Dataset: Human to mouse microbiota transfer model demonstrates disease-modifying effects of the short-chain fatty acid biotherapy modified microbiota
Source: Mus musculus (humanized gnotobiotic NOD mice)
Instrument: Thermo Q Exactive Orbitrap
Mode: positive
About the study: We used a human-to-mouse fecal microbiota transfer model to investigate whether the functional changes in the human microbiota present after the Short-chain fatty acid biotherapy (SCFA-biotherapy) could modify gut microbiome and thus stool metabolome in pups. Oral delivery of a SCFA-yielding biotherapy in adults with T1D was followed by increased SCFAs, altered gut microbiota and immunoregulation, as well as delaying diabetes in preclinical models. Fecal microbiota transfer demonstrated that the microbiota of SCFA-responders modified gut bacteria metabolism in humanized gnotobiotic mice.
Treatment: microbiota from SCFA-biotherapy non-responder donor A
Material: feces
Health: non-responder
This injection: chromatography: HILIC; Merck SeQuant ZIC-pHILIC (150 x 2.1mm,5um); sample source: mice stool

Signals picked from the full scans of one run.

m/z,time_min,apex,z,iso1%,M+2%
279.098,7.70,1.9e6,-,-,-
320.113,7.70,1.8e6,-,-,-
228.070,7.70,1.7e6,-,-,-
200.129,7.70,1.6e6,-,-,-
325.104,7.70,1.5e6,-,-,-
335.125,7.70,1.0e6,-,-,-
240.135,7.70,1.0e6,-,-,-
442.196,7.70,9.8e5,-,-,-
404.182,7.70,8.6e5,-,-,-
296.112,7.72,4.0e6,-,-,-
174.149,7.72,3.7e6,-,-,-
284.112,7.72,3.3e6,-,-,-
295.079,7.72,3.0e6,-,-,-
415.130,7.72,2.7e6,-,-,-
364.224,7.72,2.7e6,-,-,-
276.108,7.72,2.0e6,-,-,-
230.139,7.72,2.0e6,-,-,-
298.177,7.72,1.5e6,-,-,-
330.154,7.72,1.4e6,-,-,-
272.126,7.72,1.3e6,-,-,-
201.076,7.72,1.3e6,-,-,-
276.089,7.72,1.3e6,-,-,-
98.060,7.72,1.3e6,-,-,-
217.072,7.72,1.2e6,-,-,-
260.259,7.72,1.2e6,-,-,-
291.146,7.72,1.1e6,-,-,-
421.208,7.72,1.1e6,-,-,-
142.098,7.73,4.5e6,-,-,-
264.109,7.73,1.8e6,-,-,-
369.178,7.73,1.8e6,-,-,-
385.213,7.73,1.7e6,-,-,-
319.202,7.73,1.6e6,-,-,-
215.056,7.73,1.1e6,-,-,-
299.125,7.73,9.2e5,-,-,-
408.311,7.75,3.0e6,1,23,-
290.103,7.75,3.0e6,-,-,-
195.113,7.75,1.6e6,-,-,-
318.301,7.75,1.2e6,-,-,-
226.093,7.75,1.1e6,-,-,-
294.147,7.75,9.4e5,-,-,-
658.198,7.76,2.5e6,-,-,-
322.128,7.76,2.0e6,-,-,-
371.194,7.76,1.8e6,-,-,-
381.166,7.76,1.6e6,-,-,-
282.146,7.76,1.5e6,-,-,-
368.147,7.76,1.3e6,-,-,-
299.173,7.76,1.2e6,-,-,-
208.061,7.76,9.6e5,-,-,-
195.066,7.78,2.2e6,-,-,-
277.130,7.78,1.9e6,-,-,-
162.055,7.78,1.3e6,-,-,-
287.056,7.78,1.1e6,-,-,-
195.077,7.78,1.1e6,-,-,-
255.134,7.79,3.8e6,-,-,-
120.045,7.79,1.5e6,-,-,-
359.181,7.79,1.3e6,-,-,-
227.128,7.79,1.1e6,-,-,-
178.087,7.79,9.3e5,-,-,-
364.160,7.79,8.8e5,-,-,-
345.111,7.81,1.7e6,-,-,-
181.098,7.81,1.5e6,-,-,-
197.101,7.81,1.2e6,-,-,-
149.071,7.81,1.2e6,-,-,-
177.055,7.81,1.1e6,-,-,-
305.149,7.81,9.5e5,-,-,-
435.178,7.82,1.2e6,-,-,-
308.134,7.82,1.2e6,-,-,-
191.111,7.82,9.8e5,-,-,-
288.144,7.84,3.4e6,-,-,-
316.191,7.84,3.2e6,-,-,-
221.091,7.84,1.8e6,-,-,-
383.218,7.84,1.8e6,-,-,-
234.088,7.84,1.8e6,-,-,-
276.123,7.84,1.8e6,-,-,-
397.113,7.84,1.3e6,-,-,-
628.187,7.84,1.1e6,-,-,-
394.198,7.84,9.6e5,-,-,-
184.097,7.85,4.2e6,-,-,-
166.087,7.85,4.2e6,-,-,-
493.141,7.85,3.1e6,-,-,-
248.150,7.85,1.9e6,-,-,-
269.162,7.85,1.9e6,-,-,-
346.150,7.85,1.9e6,-,-,-
289.118,7.85,1.2e6,-,-,-
341.135,7.85,1.2e6,-,-,-
271.128,7.87,3.6e6,-,-,-
239.103,7.87,2.3e6,-,-,-
272.085,7.87,1.3e6,-,-,-
205.098,7.87,1.2e6,-,-,-
263.114,7.87,1.1e6,-,-,-
121.065,7.87,9.5e5,-,-,-
372.165,7.87,9.3e5,-,-,-
289.071,7.87,9.2e5,-,-,-
333.158,7.90,3.7e6,-,-,-
260.092,7.90,2.8e6,-,-,-
294.133,7.90,2.3e6,-,-,-
297.109,7.90,1.1e6,-,-,-
209.103,7.90,1.0e6,-,-,-
277.117,7.90,8.9e5,-,-,-
204.078,7.90,8.7e5,-,-,-
198.088,7.91,3.4e6,-,-,-
194.118,7.91,2.5e6,-,-,-
301.086,7.91,2.3e6,-,-,-
215.090,7.91,1.9e6,-,-,-
190.087,7.91,1.5e6,-,-,-
196.061,7.91,1.5e6,-,-,-
556.156,7.91,1.3e6,-,-,-
180.102,7.91,1.1e6,-,-,-
192.139,7.91,1.1e6,-,-,-
187.108,7.91,1.1e6,-,-,-
375.155,7.91,9.3e5,-,-,-
266.102,7.93,4.5e6,-,-,-
237.099,7.93,3.1e6,-,-,-
120.056,7.93,2.3e6,-,-,-
233.103,7.93,2.3e6,-,-,-
362.123,7.93,1.8e6,-,-,-
113.060,7.93,1.7e6,-,-,-
261.145,7.93,1.7e6,-,-,-
280.140,7.93,1.6e6,-,-,-
399.188,7.93,1.3e6,-,-,-
358.149,7.93,1.3e6,-,-,-
414.140,7.93,1.2e6,-,-,-
235.060,7.93,1.0e6,-,-,-
167.082,7.93,9.6e5,-,-,-
250.071,7.93,9.2e5,-,-,-
227.092,7.93,9.1e5,-,-,-
448.220,7.93,9.0e5,-,-,-
293.064,7.94,3.9e6,-,-,-
175.097,7.94,3.4e6,-,-,-
157.086,7.94,2.5e6,-,-,-
157.097,7.94,2.0e6,-,-,-
306.098,7.94,1.0e6,-,-,-
192.124,7.96,1.7e6,-,-,-
267.097,7.96,1.7e6,-,-,-
210.088,7.96,1.3e6,-,-,-
271.166,7.96,1.2e6,-,-,-
301.119,7.96,9.7e5,-,-,-
220.108,7.97,1.6e6,-,-,-
452.166,7.97,1.2e6,-,-,-
287.103,7.97,1.2e6,-,-,-
234.043,7.97,1.2e6,-,-,-
285.095,7.97,1.1e6,-,-,-
270.109,7.97,1.1e6,-,-,-
268.154,7.97,1.1e6,-,-,-
356.182,7.97,9.7e5,-,-,-
238.144,7.99,3.2e6,-,-,-
189.088,7.99,3.1e6,-,-,-
367.097,7.99,9.1e5,-,-,-
208.100,8.00,4.1e6,-,-,-
252.087,8.00,3.6e6,-,-,-
224.059,8.00,3.1e6,-,-,-
245.103,8.00,2.3e6,-,-,-
192.035,8.00,1.9e6,-,-,-
336.120,8.00,1.8e6,-,-,-
225.087,8.00,1.5e6,-,-,-
192.101,8.00,1.3e6,-,-,-
449.195,8.00,1.2e6,-,-,-
138.055,8.00,1.0e6,-,-,-
400.159,8.00,1.0e6,-,-,-
231.087,8.00,9.9e5,-,-,-
111.044,8.02,4.3e6,-,-,-
484.122,8.02,1.4e6,-,-,-
248.103,8.03,1.7e6,-,-,-
360.192,8.03,1.6e6,-,-,-
211.119,8.03,1.5e6,-,-,-
282.109,8.03,1.5e6,-,-,-
207.076,8.03,1.4e6,-,-,-
383.146,8.03,1.1e6,-,-,-
478.239,8.03,1.1e6,-,-,-
128.049,8.05,4.3e6,-,-,-
186.077,8.05,4.3e6,-,-,-
318.097,8.05,3.5e6,-,-,-
315.154,8.05,2.3e6,-,-,-
334.141,8.05,2.1e6,-,-,-
313.154,8.05,1.5e6,-,-,-
115.050,8.05,1.4e6,-,-,-
244.138,8.05,1.2e6,-,-,-
148.097,8.05,1.1e6,-,-,-
305.125,8.05,1.1e6,-,-,-
286.107,8.05,9.2e5,-,-,-
228.123,8.06,3.8e6,-,-,-
405.106,8.06,3.0e6,1,34,-
169.076,8.06,1.8e6,-,-,-
118.065,8.06,1.5e6,-,-,-
154.061,8.06,1.3e6,-,-,-
217.071,8.06,1.2e6,-,-,-
383.124,8.06,1.1e6,-,-,-
314.141,8.06,9.3e5,-,-,-
286.177,8.06,9.1e5,-,-,-
381.112,8.08,1.9e6,-,-,-
195.113,8.08,1.9e6,-,-,-
164.107,8.08,1.6e6,-,-,-
312.157,8.08,1.3e6,-,-,-
233.092,8.08,1.0e6,-,-,-
240.087,8.09,4.5e6,-,-,-
214.071,8.09,2.8e6,-,-,-
192.085,8.09,2.4e6,-,-,-
171.085,8.09,1.4e6,-,-,-
259.076,8.09,1.4e6,-,-,-
132.045,8.09,1.2e6,-,-,-
495.247,8.09,1.2e6,-,-,-
701.493,8.09,1.1e6,-,-,-
202.087,8.09,9.2e5,-,-,-
320.113,8.09,9.0e5,-,-,-
290.172,8.09,8.6e5,-,-,-
239.139,8.11,4.5e6,-,-,-
373.234,8.11,1.8e6,-,-,-
130.087,8.11,1.4e6,-,-,-
150.055,8.11,9.0e5,-,-,-
219.134,8.12,3.3e6,-,-,-
629.278,8.12,2.2e6,1,30,-
408.214,8.12,1.6e6,-,-,-
368.133,8.12,1.4e6,-,-,-
299.161,8.12,1.3e6,-,-,-
696.538,8.12,1.3e6,-,-,-
342.118,8.12,1.2e6,-,-,-
236.128,8.12,1.2e6,-,-,-
249.096,8.12,1.0e6,-,-,-
201.087,8.12,1.0e6,-,-,-
354.154,8.12,9.4e5,-,-,-
228.135,8.14,3.1e6,-,-,-
168.066,8.14,2.7e6,-,-,-
270.154,8.14,1.4e6,-,-,-
230.022,8.14,9.7e5,-,-,-
260.161,8.15,3.2e6,-,-,-
377.145,8.15,3.2e6,-,-,-
304.165,8.15,2.7e6,-,-,-
637.386,8.15,1.4e6,-,-,-
257.102,8.15,1.3e6,-,-,-
228.179,8.15,9.9e5,-,-,-
195.077,8.15,9.4e5,-,-,-
345.165,8.15,9.4e5,-,-,-
377.192,8.15,8.8e5,-,-,-
339.154,8.17,2.6e6,-,-,-
150.092,8.17,2.1e6,-,-,-
335.172,8.17,1.8e6,-,-,-
313.119,8.18,3.4e6,-,-,-
346.177,8.18,3.4e6,-,-,-
351.154,8.18,2.4e6,-,-,-
378.174,8.18,2.3e6,-,-,-
344.133,8.18,2.3e6,-,-,-
338.172,8.18,1.4e6,-,-,-
205.119,8.18,1.1e6,-,-,-
225.096,8.18,9.4e5,-,-,-
318.155,8.18,9.2e5,-,-,-
287.124,8.18,8.7e5,-,-,-
213.107,8.20,1.9e6,-,-,-
228.098,8.20,1.7e6,-,-,-
141.066,8.20,1.6e6,-,-,-
301.176,8.20,1.5e6,-,-,-
217.108,8.20,8.9e5,-,-,-
339.192,8.20,8.7e5,-,-,-
241.118,8.21,4.2e6,-,-,-
393.166,8.21,1.1e6,-,-,-
260.078,8.23,1.8e6,-,-,-
247.108,8.23,1.4e6,-,-,-
331.129,8.23,1.1e6,-,-,-
466.193,8.23,9.3e5,-,-,-
224.140,8.24,4.2e6,-,-,-
350.123,8.24,1.1e6,-,-,-
278.160,8.24,9.3e5,-,-,-
397.113,8.24,8.6e5,-,-,-
441.187,8.26,3.0e6,-,-,-
133.032,8.26,2.6e6,-,-,-
209.129,8.26,1.1e6,-,-,-
378.118,8.26,9.5e5,-,-,-
243.107,8.26,8.8e5,-,-,-
254.114,8.28,1.9e6,-,-,-
274.149,8.28,9.2e5,-,-,-
701.493,8.28,9.2e5,-,-,-
265.118,8.29,2.7e6,1,27,-
274.108,8.29,9.9e5,-,-,-
104.071,8.29,9.2e5,-,-,-
322.177,8.31,3.3e6,-,-,-
332.170,8.31,1.9e6,-,-,-
200.103,8.31,1.9e6,-,-,-
300.106,8.31,1.5e6,-,-,-
222.098,8.31,1.3e6,-,-,-
276.088,8.31,1.1e6,-,-,-
264.145,8.31,1.1e6,-,-,-
196.108,8.31,1.0e6,-,-,-
324.204,8.31,9.1e5,-,-,-
128.082,8.32,4.0e6,-,-,-
331.167,8.32,3.4e6,-,-,-
375.175,8.32,2.0e6,-,-,-
322.213,8.32,1.9e6,-,-,-
263.140,8.32,1.4e6,-,-,-
354.214,8.32,9.6e5,-,-,-
402.151,8.32,9.6e5,-,-,-
246.134,8.34,4.2e6,-,-,-
282.133,8.34,3.3e6,-,-,-
182.118,8.34,2.5e6,-,-,-
333.145,8.34,1.3e6,-,-,-
294.119,8.34,1.3e6,-,-,-
380.194,8.34,1.3e6,-,-,-
578.330,8.34,1.3e6,-,-,-
421.245,8.34,9.2e5,-,-,-
319.202,8.35,1.6e6,-,-,-
307.202,8.35,1.6e6,-,-,-
187.061,8.35,1.5e6,-,-,-
357.165,8.35,1.4e6,-,-,-
273.109,8.35,1.2e6,-,-,-
370.149,8.37,2.3e6,-,-,-
207.085,8.37,9.5e5,-,-,-
143.082,8.37,9.4e5,-,-,-
402.176,8.37,9.3e5,-,-,-
317.170,8.38,3.0e6,-,-,-
226.083,8.38,2.3e6,-,-,-
204.066,8.38,1.1e6,-,-,-
353.202,8.38,8.6e5,-,-,-
312.107,8.40,2.5e6,-,-,-
287.160,8.40,1.9e6,-,-,-
209.056,8.40,1.4e6,-,-,-
218.093,8.40,1.4e6,-,-,-
409.213,8.40,9.5e5,-,-,-
405.166,8.40,9.0e5,-,-,-
276.145,8.41,2.7e6,-,-,-
328.138,8.41,2.1e6,-,-,-
112.076,8.41,1.5e6,-,-,-
157.086,8.41,1.1e6,-,-,-
368.218,8.41,9.4e5,-,-,-
291.134,8.41,9.1e5,-,-,-
365.134,8.41,8.7e5,-,-,-
219.087,8.43,4.0e6,-,-,-
274.141,8.43,1.1e6,-,-,-
169.061,8.44,2.5e6,-,-,-
336.157,8.44,1.5e6,-,-,-
194.093,8.44,1.5e6,-,-,-
330.155,8.44,1.3e6,-,-,-
283.079,8.44,1.1e6,-,-,-
332.198,8.44,9.7e5,-,-,-
401.115,8.46,4.2e6,1,23,-
178.107,8.46,2.8e6,-,-,-
152.035,8.46,2.7e6,-,-,-
342.171,8.46,2.7e6,-,-,-
361.285,8.46,1.1e6,-,-,-
276.196,8.46,9.5e5,-,-,-
356.182,8.46,9.2e5,-,-,-
272.125,8.46,8.7e5,-,-,-
210.077,8.47,3.3e6,-,-,-
306.097,8.47,9.7e5,-,-,-
152.071,8.49,3.9e6,-,-,-
114.055,8.49,1.1e6,-,-,-
429.166,8.49,1.1e6,-,-,-
141.114,8.50,1.6e6,-,-,-
296.149,8.50,9.7e5,-,-,-
227.092,8.50,9.0e5,-,-,-
206.049,8.50,8.8e5,-,-,-
337.213,8.52,1.2e6,-,-,-
235.102,8.52,1.1e6,-,-,-
290.137,8.52,9.9e5,-,-,-
184.097,8.53,3.0e6,-,-,-
302.123,8.53,1.8e6,-,-,-
523.292,8.53,8.9e5,-,-,-
305.150,8.53,8.8e5,-,-,-
376.196,8.55,2.2e6,-,-,-
319.149,8.55,1.3e6,-,-,-
386.144,8.55,1.1e6,-,-,-
237.124,8.56,2.1e6,-,-,-
252.098,8.56,1.8e6,-,-,-
166.050,8.56,1.3e6,-,-,-
255.098,8.56,1.2e6,-,-,-
335.124,8.58,1.6e6,-,-,-
385.141,8.58,1.3e6,-,-,-
337.153,8.58,1.3e6,-,-,-
305.125,8.58,8.8e5,-,-,-
243.087,8.59,4.1e6,-,-,-
338.183,8.59,2.1e6,-,-,-
397.172,8.59,1.5e6,-,-,-
281.077,8.59,1.2e6,-,-,-
154.087,8.59,8.6e5,-,-,-
204.124,8.61,3.4e6,-,-,-
268.129,8.61,1.9e6,-,-,-
308.161,8.61,1.2e6,-,-,-
356.183,8.61,1.1e6,-,-,-
221.122,8.61,1.0e6,-,-,-
263.113,8.61,9.4e5,-,-,-
336.192,8.61,8.6e5,-,-,-
289.119,8.63,3.1e6,-,-,-
301.140,8.63,2.0e6,-,-,-
306.134,8.63,1.3e6,-,-,-
201.124,8.63,1.2e6,-,-,-
209.093,8.63,9.4e5,-,-,-
337.138,8.63,9.3e5,-,-,-
250.094,8.64,2.2e6,-,-,-
433.200,8.64,1.2e6,-,-,-
421.161,8.64,8.9e5,-,-,-
322.147,8.64,8.9e5,-,-,-
170.092,8.66,3.2e6,-,-,-
173.093,8.66,1.7e6,-,-,-
232.108,8.66,1.4e6,-,-,-
179.082,8.66,1.1e6,-,-,-
368.134,8.66,1.1e6,-,-,-
334.150,8.66,1.1e6,-,-,-
253.155,8.66,9.1e5,-,-,-
328.154,8.66,9.0e5,-,-,-
241.102,8.66,9.0e5,-,-,-
371.145,8.66,8.6e5,-,-,-
395.202,8.67,1.8e6,-,-,-
246.145,8.67,1.7e6,-,-,-
